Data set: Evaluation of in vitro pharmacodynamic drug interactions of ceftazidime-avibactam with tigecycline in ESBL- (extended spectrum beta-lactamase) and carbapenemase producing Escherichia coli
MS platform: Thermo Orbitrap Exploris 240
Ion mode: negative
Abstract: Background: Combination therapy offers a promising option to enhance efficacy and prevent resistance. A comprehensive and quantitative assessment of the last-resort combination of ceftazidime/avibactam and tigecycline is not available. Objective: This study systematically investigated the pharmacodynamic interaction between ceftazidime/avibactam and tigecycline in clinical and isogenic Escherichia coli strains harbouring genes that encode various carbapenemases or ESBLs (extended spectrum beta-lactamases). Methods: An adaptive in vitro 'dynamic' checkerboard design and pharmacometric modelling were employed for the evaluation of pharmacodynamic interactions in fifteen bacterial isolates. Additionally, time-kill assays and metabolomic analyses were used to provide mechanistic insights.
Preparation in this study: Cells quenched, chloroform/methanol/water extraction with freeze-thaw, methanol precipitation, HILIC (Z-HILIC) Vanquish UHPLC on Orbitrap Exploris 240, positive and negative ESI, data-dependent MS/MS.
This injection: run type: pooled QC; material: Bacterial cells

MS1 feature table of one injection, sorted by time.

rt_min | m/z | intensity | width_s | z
0.02 | 213.0896 | 3.0e5 | 3 | -
0.02 | 196.0630 | 1.6e5 | 3 | -
0.02 | 182.0474 | 7.7e4 | 4 | -
0.02 | 130.0412 | 7.3e5 | 2 | -
0.02 | 90.0098 | 3.9e5 | 2 | -
0.02 | 65.9986 | 3.6e5 | 2 | -
0.02 | 160.0631 | 9.9e4 | 3 | -
0.02 | 155.0365 | 9.4e4 | 3 | -
0.02 | 110.0442 | 8.7e4 | 2 | -
0.02 | 197.0835 | 8.3e4 | 3 | -
0.02 | 199.0739 | 8.2e4 | 3 | -
0.02 | 255.1002 | 7.8e4 | 3 | -
0.02 | 264.1004 | 7.7e4 | 3 | -
0.06 | 136.8633 | 9.1e4 | 4 | -
0.08 | 61.0182 | 2.0e6 | 2 | -
0.10 | 61.0181 | 1.8e6 | 2 | -
0.13 | 116.9287 | 5.6e5 | 9 | -
0.14 | 141.0171 | 6.2e5 | 10 | -
0.14 | 66.0098 | 3.9e5 | 3 | -
0.14 | 90.0098 | 2.2e5 | 3 | -
0.16 | 171.8320 | 2.1e5 | 9 | -
0.16 | 121.0296 | 7.7e4 | 9 | -
0.17 | 61.0182 | 2.0e6 | 6 | -
0.18 | 101.0609 | 6.9e5 | 9 | -
0.19 | 61.0181 | 2.1e6 | 8 | -
0.20 | 155.0019 | 9.1e5 | 16 | -
0.20 | 66.0098 | 3.7e5 | 2 | -
0.20 | 163.9084 | 1.2e5 | 2 | -
0.20 | 117.0207 | 9.0e4 | 2 | -
0.22 | 197.0834 | 8.2e4 | 10 | -
0.23 | 91.0302 | 8.9e5 | 12 | -
0.23 | 109.0408 | 8.1e5 | 5 | -
0.23 | 171.0678 | 5.5e5 | 2 | 1
0.23 | 157.0522 | 4.3e5 | 6 | -
0.23 | 186.0787 | 4.2e5 | 2 | -
0.23 | 159.0678 | 3.8e5 | 3 | -
0.23 | 198.0787 | 2.8e5 | 2 | -
0.23 | 172.0631 | 2.6e5 | 4 | -
0.23 | 131.0364 | 2.5e5 | 2 | -
0.23 | 213.0896 | 2.5e5 | 5 | 1
0.23 | 173.0835 | 2.4e5 | 3 | -
0.23 | 225.0896 | 2.1e5 | 2 | 1
0.23 | 200.0943 | 1.8e5 | 2 | -
0.23 | 210.0787 | 1.7e5 | 2 | -
0.23 | 175.0627 | 1.7e5 | 6 | -
0.23 | 185.0835 | 1.7e5 | 5 | -
0.23 | 184.0631 | 1.6e5 | 4 | -
0.23 | 189.0784 | 1.6e5 | 4 | -
0.23 | 183.0678 | 1.5e5 | 2 | -
0.23 | 212.0943 | 1.5e5 | 2 | -
0.23 | 161.0835 | 1.5e5 | 2 | -
0.23 | 216.0893 | 1.4e5 | 4 | -
0.23 | 237.0896 | 1.3e5 | 2 | -
0.23 | 190.0736 | 1.3e5 | 5 | -
0.23 | 187.0627 | 1.2e5 | 4 | -
0.23 | 177.0783 | 1.2e5 | 2 | -
0.23 | 202.0736 | 1.2e5 | 3 | -
0.23 | 239.1052 | 1.2e5 | 4 | -
0.23 | 196.0630 | 1.2e5 | 4 | -
0.23 | 188.0944 | 1.1e5 | 2 | -
0.23 | 174.0787 | 1.0e5 | 4 | -
0.23 | 169.0522 | 1.0e5 | 4 | -
0.23 | 156.0569 | 9.8e4 | 2 | -
0.23 | 214.0736 | 9.7e4 | 3 | -
0.23 | 211.0739 | 9.6e4 | 2 | -
0.23 | 173.0470 | 9.5e4 | 6 | -
0.23 | 252.1005 | 9.2e4 | 3 | -
0.23 | 227.1053 | 9.1e4 | 5 | -
0.23 | 243.1001 | 8.0e4 | 9 | -
0.23 | 204.0892 | 7.7e4 | 5 | -
0.24 | 83.0251 | 2.1e6 | 11 | -
0.26 | 136.8634 | 8.9e4 | 14 | -
0.27 | 171.8319 | 2.0e5 | 6 | -
0.28 | 61.0181 | 1.9e6 | 3 | -
0.29 | 131.0365 | 3.5e5 | 4 | -
0.30 | 101.0609 | 6.8e5 | 4 | -
0.31 | 121.0296 | 7.7e4 | 3 | -
0.35 | 65.0146 | 1.9e6 | 4 | -
0.35 | 66.0098 | 2.5e5 | 2 | -
0.36 | 61.0181 | 2.1e6 | 5 | -
0.37 | 141.0172 | 6.6e5 | 4 | -
0.39 | 90.0098 | 3.1e5 | 2 | -
0.40 | 155.0019 | 8.4e5 | 9 | -
0.40 | 60.0182 | 1.0e5 | 6 | -
0.41 | 65.0146 | 1.3e6 | 2 | -
0.41 | 121.0296 | 8.5e4 | 11 | -
0.42 | 61.0181 | 1.9e6 | 2 | -
0.42 | 183.0678 | 1.3e5 | 8 | -
0.43 | 107.0364 | 9.9e5 | 2 | 1
0.43 | 132.0569 | 6.9e5 | 6 | -
0.43 | 171.0678 | 6.2e5 | 6 | -
0.43 | 186.0787 | 5.2e5 | 5 | -
0.43 | 131.0365 | 4.7e5 | 4 | -
0.43 | 90.0099 | 4.4e5 | 3 | -
0.43 | 66.0098 | 3.9e5 | 4 | -
0.43 | 65.9986 | 3.2e5 | 14 | -
0.43 | 198.0787 | 3.0e5 | 6 | -
0.43 | 213.0896 | 2.7e5 | 5 | -
0.43 | 225.0896 | 2.2e5 | 5 | -
0.43 | 116.0256 | 2.0e5 | 4 | -
0.43 | 189.0784 | 2.0e5 | 5 | -
0.43 | 108.0204 | 1.8e5 | 4 | -
0.43 | 200.0944 | 1.8e5 | 5 | -
0.43 | 162.0675 | 1.7e5 | 6 | -
0.43 | 69.0095 | 1.6e5 | 5 | -
0.43 | 237.0896 | 1.5e5 | 6 | -
0.43 | 202.0736 | 1.2e5 | 6 | -
0.43 | 93.0095 | 1.1e5 | 4 | -
0.43 | 149.0471 | 1.1e5 | 13 | -
0.43 | 156.0569 | 1.1e5 | 6 | -
0.43 | 196.0630 | 1.1e5 | 5 | -
0.43 | 99.0201 | 1.0e5 | 8 | -
0.43 | 161.0471 | 9.7e4 | 8 | -
0.43 | 169.0522 | 9.6e4 | 6 | -
0.43 | 158.0726 | 8.4e4 | 4 | -
0.43 | 203.0941 | 8.3e4 | 4 | -
0.44 | 61.0182 | 2.0e6 | 3 | -
0.45 | 109.0408 | 1.4e6 | 5 | -
0.45 | 91.0302 | 1.1e6 | 4 | 1
0.45 | 145.0522 | 8.5e5 | 4 | -
0.45 | 92.0255 | 6.3e5 | 4 | -
0.45 | 130.0412 | 6.1e5 | 4 | 1
0.45 | 120.0569 | 4.6e5 | 6 | -
0.45 | 67.0302 | 4.1e5 | 4 | -
0.45 | 136.0518 | 3.0e5 | 6 | -
0.45 | 122.0361 | 2.9e5 | 4 | -
0.45 | 96.0568 | 1.9e5 | 4 | -
0.45 | 104.0256 | 1.8e5 | 4 | -
0.45 | 121.0409 | 9.4e4 | 6 | -
0.45 | 142.0413 | 9.1e4 | 4 | -
0.45 | 137.0358 | 9.0e4 | 6 | -
0.45 | 117.0208 | 8.8e4 | 3 | -
0.45 | 178.0624 | 8.7e4 | 5 | -
0.45 | 134.0600 | 8.6e4 | 4 | -
0.45 | 125.0358 | 7.8e4 | 8 | -
0.45 | 119.0363 | 7.7e4 | 4 | -
0.47 | 101.0609 | 7.0e5 | 6 | -
0.48 | 61.0181 | 2.0e6 | 9 | -
0.49 | 141.0171 | 6.4e5 | 11 | -
0.50 | 101.0609 | 7.0e5 | 7 | -
0.50 | 136.8633 | 8.4e4 | 4 | -
0.55 | 109.0408 | 1.5e6 | 6 | 1
0.55 | 91.0302 | 1.4e6 | 7 | -
0.55 | 107.0364 | 1.2e6 | 6 | -
0.55 | 145.0521 | 1.1e6 | 5 | 1
0.55 | 132.0569 | 8.8e5 | 6 | 1
0.55 | 107.0445 | 7.6e5 | 6 | -
0.55 | 124.0518 | 7.2e5 | 7 | -
0.55 | 130.0412 | 6.8e5 | 5 | -
0.55 | 68.0142 | 6.2e5 | 9 | -
0.55 | 92.0255 | 5.9e5 | 5 | -
0.55 | 133.0521 | 5.4e5 | 5 | -
0.55 | 131.0365 | 5.3e5 | 4 | -
0.55 | 118.0412 | 5.2e5 | 5 | 1
0.55 | 82.0299 | 4.5e5 | 4 | -
0.55 | 66.0098 | 4.2e5 | 3 | -
0.55 | 105.0460 | 4.0e5 | 6 | 1
0.55 | 148.0518 | 3.4e5 | 6 | 1
0.55 | 147.0678 | 3.4e5 | 6 | -
0.55 | 123.0565 | 3.2e5 | 2 | -
0.55 | 65.9986 | 3.1e5 | 4 | -
0.55 | 90.0098 | 3.1e5 | 2 | -
0.55 | 136.0518 | 3.0e5 | 6 | -
0.55 | 150.0675 | 2.9e5 | 6 | -
0.55 | 97.0408 | 2.7e5 | 10 | -
0.55 | 138.0674 | 2.6e5 | 6 | -
0.55 | 116.0256 | 2.5e5 | 4 | -
0.55 | 96.0568 | 2.4e5 | 5 | -
0.55 | 107.0252 | 2.2e5 | 4 | -
0.55 | 104.0256 | 1.9e5 | 4 | -
0.55 | 81.0459 | 1.5e5 | 6 | -
0.55 | 149.0470 | 1.3e5 | 6 | -
0.55 | 93.0095 | 1.1e5 | 4 | -
0.55 | 117.0208 | 1.1e5 | 3 | -
0.55 | 155.0365 | 9.5e4 | 4 | -
0.55 | 137.0358 | 8.9e4 | 4 | -
0.55 | 143.0365 | 7.6e4 | 5 | -
0.56 | 171.0678 | 5.9e5 | 5 | 1
0.56 | 157.0522 | 5.8e5 | 5 | -
0.56 | 159.0678 | 4.6e5 | 6 | 1
0.56 | 186.0787 | 4.3e5 | 4 | 1
0.56 | 163.0628 | 4.2e5 | 7 | 1
0.56 | 121.0521 | 3.1e5 | 6 | -
0.56 | 173.0835 | 2.7e5 | 4 | 1
0.56 | 198.0787 | 2.6e5 | 4 | 1
0.56 | 213.0896 | 2.6e5 | 4 | 1
0.56 | 172.0631 | 2.3e5 | 4 | -
0.56 | 110.0361 | 2.3e5 | 8 | -
0.56 | 225.0897 | 2.3e5 | 3 | 1
0.56 | 144.0569 | 2.3e5 | 6 | 1
0.56 | 175.0627 | 2.1e5 | 6 | -
0.56 | 161.0835 | 1.7e5 | 6 | -
0.56 | 212.0944 | 1.6e5 | 5 | -
0.56 | 146.0726 | 1.6e5 | 6 | -
0.56 | 210.0787 | 1.6e5 | 8 | -
0.56 | 177.0784 | 1.6e5 | 6 | -
0.56 | 185.0835 | 1.6e5 | 4 | -
0.56 | 200.0943 | 1.5e5 | 8 | -
0.56 | 183.0678 | 1.5e5 | 3 | -
0.56 | 162.0675 | 1.5e5 | 5 | -
0.56 | 184.0631 | 1.5e5 | 3 | -
0.56 | 189.0784 | 1.5e5 | 8 | -
0.56 | 237.0896 | 1.3e5 | 8 | -
0.56 | 158.0726 | 1.2e5 | 3 | -
0.56 | 239.1052 | 1.1e5 | 4 | -
0.56 | 216.0892 | 1.1e5 | 6 | -
0.56 | 158.0474 | 1.1e5 | 4 | -
0.56 | 196.0631 | 1.0e5 | 3 | -
0.56 | 190.0736 | 1.0e5 | 9 | -
0.56 | 187.0628 | 1.0e5 | 7 | -
0.56 | 188.0944 | 1.0e5 | 5 | -
0.56 | 174.0787 | 1.0e5 | 6 | -
0.56 | 202.0736 | 1.0e5 | 8 | -
0.56 | 161.0471 | 9.9e4 | 4 | -
0.56 | 252.1005 | 9.7e4 | 3 | -
0.56 | 173.0471 | 9.5e4 | 6 | -
0.56 | 228.0893 | 9.4e4 | 3 | -
0.56 | 142.0412 | 9.3e4 | 6 | -
0.56 | 121.0409 | 9.3e4 | 8 | -
0.56 | 214.0736 | 8.8e4 | 8 | -
0.56 | 160.0631 | 8.3e4 | 4 | -
0.56 | 169.0522 | 8.2e4 | 3 | -
0.56 | 211.0739 | 8.2e4 | 4 | -
0.56 | 164.0468 | 8.2e4 | 5 | -
0.56 | 156.0569 | 8.2e4 | 8 | -
0.56 | 227.1053 | 8.2e4 | 7 | -
0.56 | 160.0518 | 8.2e4 | 6 | -
0.56 | 165.0783 | 7.8e4 | 9 | -
0.57 | 134.0361 | 2.6e5 | 6 | -
0.57 | 134.0725 | 2.1e5 | 7 | -
0.57 | 108.0568 | 1.6e5 | 8 | -
0.57 | 106.0389 | 8.7e4 | 6 | -
0.57 | 135.0678 | 8.4e4 | 6 | -
0.64 | 90.0098 | 3.4e5 | 3 | -
0.64 | 66.0098 | 2.7e5 | 3 | -
0.66 | 163.9084 | 8.9e4 | 3 | -
0.67 | 155.0019 | 8.6e5 | 16 | -
0.67 | 683.5408 | 2.3e5 | 3 | -
0.67 | 485.0691 | 1.9e5 | 6 | -
0.67 | 726.5583 | 1.7e5 | 2 | -
0.68 | 489.2778 | 9.6e5 | 6 | 1
0.68 | 567.5108 | 9.5e5 | 4 | 1
0.68 | 623.5734 | 8.1e5 | 4 | 1
0.68 | 697.5564 | 6.3e5 | 6 | 1
0.68 | 539.4796 | 4.4e5 | 4 | 1
0.68 | 727.5663 | 3.7e5 | 3 | 1
0.68 | 581.5266 | 3.4e5 | 4 | 1
0.68 | 571.4979 | 2.9e5 | 3 | -
0.68 | 625.5050 | 2.7e5 | 4 | 1
0.68 | 609.5215 | 2.4e5 | 3 | -
0.68 | 701.5298 | 2.3e5 | 3 | 1
0.68 | 555.5358 | 2.2e5 | 6 | -
0.68 | 641.0906 | 1.6e5 | 5 | -
0.68 | 598.5162 | 1.5e5 | 4 | -
0.68 | 653.5357 | 1.4e5 | 3 | -
0.68 | 651.5199 | 1.3e5 | 4 | -
0.68 | 597.5824 | 1.3e5 | 2 | -
0.68 | 553.4953 | 1.1e5 | 3 | -
0.68 | 452.3751 | 1.1e5 | 2 | -
0.68 | 559.3279 | 7.7e4 | 2 | -
0.69 | 493.4993 | 1.7e6 | 4 | 1
0.69 | 449.4368 | 1.5e6 | 4 | 1
0.69 | 313.0787 | 1.5e6 | 6 | -
0.69 | 491.4836 | 1.2e6 | 5 | 1
0.69 | 535.5462 | 1.0e6 | 4 | 1
0.69 | 366.3383 | 8.4e5 | 4 | 1
0.69 | 167.8369 | 7.7e5 | 42 | -
0.69 | 428.3751 | 7.3e5 | 4 | -
0.69 | 533.5304 | 6.2e5 | 4 | 1
0.69 | 575.5771 | 4.8e5 | 4 | 1
0.69 | 393.3745 | 4.8e5 | 7 | 1
0.69 | 471.4422 | 4.4e5 | 4 | -
0.69 | 435.4213 | 4.2e5 | 4 | -
0.69 | 412.3801 | 3.3e5 | 4 | -
0.69 | 313.2862 | 3.0e5 | 4 | -
0.69 | 352.2135 | 3.0e5 | 14 | -
0.69 | 513.4888 | 2.9e5 | 2 | -
0.69 | 351.2333 | 2.8e5 | 4 | -
0.69 | 314.0777 | 2.4e5 | 4 | -
0.69 | 463.4524 | 2.3e5 | 3 | -
0.69 | 417.3591 | 2.3e5 | 4 | -
0.69 | 166.0406 | 2.2e5 | 4 | -
0.69 | 397.2391 | 2.2e5 | 4 | -
0.69 | 569.4729 | 2.1e5 | 3 | -
0.69 | 91.0222 | 2.1e5 | 6 | -
0.69 | 477.4682 | 2.0e5 | 3 | -
0.69 | 549.5253 | 2.0e5 | 4 | -
0.69 | 338.3068 | 1.8e5 | 3 | -
0.69 | 324.2916 | 1.8e5 | 4 | -
0.69 | 609.5581 | 1.7e5 | 5 | -
0.69 | 384.3490 | 1.7e5 | 3 | -
0.69 | 543.4645 | 1.7e5 | 3 | -
0.69 | 352.3226 | 1.6e5 | 4 | -
0.69 | 459.4061 | 1.6e5 | 3 | -
0.69 | 519.5149 | 1.5e5 | 2 | -
0.69 | 611.5621 | 1.4e5 | 2 | -
0.70 | 423.4214 | 1.5e6 | 5 | 1
0.70 | 455.3171 | 1.3e6 | 5 | 1
0.70 | 465.4681 | 1.2e6 | 4 | 1
0.70 | 419.2304 | 1.2e6 | 6 | -
0.70 | 396.2187 | 8.7e5 | 5 | 1
0.70 | 310.2753 | 8.5e5 | 4 | -
0.70 | 577.5930 | 6.8e5 | 4 | 1
0.70 | 507.5148 | 6.8e5 | 4 | 1
0.70 | 453.3954 | 6.5e5 | 6 | 1
0.70 | 443.2479 | 6.1e5 | 6 | 1
0.70 | 549.5616 | 5.8e5 | 4 | 1
0.70 | 437.2412 | 4.9e5 | 7 | -
0.70 | 408.2064 | 4.5e5 | 7 | -
0.70 | 401.3279 | 4.0e5 | 5 | -
0.70 | 619.6400 | 3.6e5 | 4 | -
0.70 | 437.4369 | 3.4e5 | 4 | -
0.70 | 443.3746 | 3.3e5 | 4 | -
0.70 | 296.2597 | 3.2e5 | 4 | -
0.70 | 511.4482 | 3.0e5 | 3 | -
0.70 | 429.3954 | 2.8e5 | 4 | -
0.70 | 442.3906 | 2.7e5 | 4 | -
0.70 | 357.3018 | 2.6e5 | 4 | -
0.70 | 591.6087 | 2.6e5 | 4 | -
0.70 | 387.3488 | 2.5e5 | 5 | -
0.70 | 410.3282 | 2.3e5 | 3 | -
0.70 | 328.2861 | 2.3e5 | 3 | -
0.70 | 443.4110 | 2.3e5 | 2 | -
0.70 | 471.3118 | 2.3e5 | 4 | -
0.70 | 401.3644 | 2.2e5 | 4 | -
0.70 | 633.6552 | 2.2e5 | 3 | -
0.70 | 617.6238 | 2.1e5 | 3 | -
0.70 | 315.0757 | 2.0e5 | 5 | -
0.70 | 459.3698 | 2.0e5 | 2 | -
0.70 | 414.3596 | 1.9e5 | 3 | -
0.70 | 413.3277 | 1.9e5 | 2 | -
0.70 | 441.3593 | 1.9e5 | 3 | -
0.70 | 479.4835 | 1.8e5 | 4 | -
0.70 | 457.3544 | 1.7e5 | 3 | -
0.70 | 167.0715 | 1.7e5 | 2 | -
0.70 | 483.4059 | 1.6e5 | 3 | -
0.70 | 483.4420 | 1.5e5 | 3 | -
0.70 | 171.1028 | 1.4e5 | 3 | -
0.70 | 282.2441 | 1.3e5 | 2 | -
0.70 | 149.0098 | 1.1e5 | 4 | -
0.70 | 345.2442 | 1.1e5 | 2 | -
0.71 | 250.1450 | 2.0e6 | 5 | 1
0.71 | 157.1236 | 1.7e6 | 6 | -
0.71 | 353.3429 | 9.6e5 | 6 | -
0.71 | 417.3228 | 9.5e5 | 5 | 1
0.71 | 389.2917 | 9.2e5 | 6 | -
0.71 | 395.3900 | 6.2e5 | 4 | -
0.71 | 481.3327 | 6.1e5 | 6 | 1
0.71 | 406.2355 | 5.7e5 | 6 | -
0.71 | 381.2476 | 4.6e5 | 4 | -
0.71 | 421.4055 | 4.1e5 | 5 | -
0.71 | 465.4317 | 3.7e5 | 4 | -
0.71 | 262.1815 | 3.5e5 | 3 | -
0.71 | 297.0472 | 3.3e5 | 6 | -
0.71 | 386.3284 | 3.3e5 | 4 | -
0.71 | 368.2353 | 2.9e5 | 3 | -
0.71 | 403.3436 | 2.7e5 | 4 | -
0.71 | 327.1637 | 2.3e5 | 3 | -
0.71 | 527.3378 | 2.0e5 | 4 | -
0.71 | 395.3537 | 1.9e5 | 4 | -
0.71 | 789.5278 | 1.9e5 | 2 | -
0.71 | 499.4007 | 1.9e5 | 3 | -
0.71 | 487.4372 | 1.7e5 | 3 | -
0.71 | 403.2893 | 1.7e5 | 4 | -
0.71 | 521.5305 | 1.5e5 | 4 | -
0.72 | 321.2107 | 1.6e6 | 5 | 1
0.72 | 233.1912 | 9.6e5 | 4 | -
0.72 | 351.3272 | 7.8e5 | 7 | -
0.72 | 349.2425 | 7.0e5 | 4 | -
0.72 | 132.8680 | 6.5e5 | 13 | -
0.72 | 412.3439 | 6.1e5 | 7 | -
0.72 | 317.1397 | 6.0e5 | 6 | -
0.72 | 169.8339 | 5.8e5 | 7 | -
0.72 | 372.3125 | 5.1e5 | 4 | -
0.72 | 379.3587 | 4.5e5 | 6 | -
0.72 | 317.2700 | 4.4e5 | 5 | -
0.72 | 408.2148 | 4.3e5 | 6 | -
0.72 | 415.3070 | 4.1e5 | 6 | -
0.72 | 396.3489 | 3.8e5 | 4 | -
0.72 | 714.5785 | 3.3e5 | 3 | -
0.72 | 359.2807 | 2.8e5 | 6 | -
0.72 | 507.4785 | 2.6e5 | 4 | -
0.72 | 429.3590 | 2.6e5 | 4 | -
0.72 | 415.3438 | 2.6e5 | 4 | -
0.72 | 453.2354 | 2.1e5 | 3 | -
0.72 | 399.3122 | 1.9e5 | 3 | -
0.72 | 389.2740 | 1.6e5 | 4 | -
0.73 | 337.2059 | 2.2e6 | 5 | 1
0.73 | 221.1548 | 2.2e6 | 6 | 1
0.73 | 353.2161 | 1.8e6 | 5 | 1
0.73 | 381.2323 | 1.3e6 | 6 | 1
0.73 | 714.4519 | 8.5e5 | 4 | 1
0.73 | 402.2326 | 8.4e5 | 4 | -
0.73 | 403.2357 | 7.6e5 | 7 | -
0.73 | 381.3381 | 7.1e5 | 6 | -
0.73 | 298.1660 | 5.9e5 | 6 | -
0.73 | 361.1877 | 5.0e5 | 7 | -
0.73 | 435.3154 | 4.5e5 | 3 | -
0.73 | 430.2638 | 4.2e5 | 4 | -
0.73 | 246.1501 | 3.7e5 | 6 | -
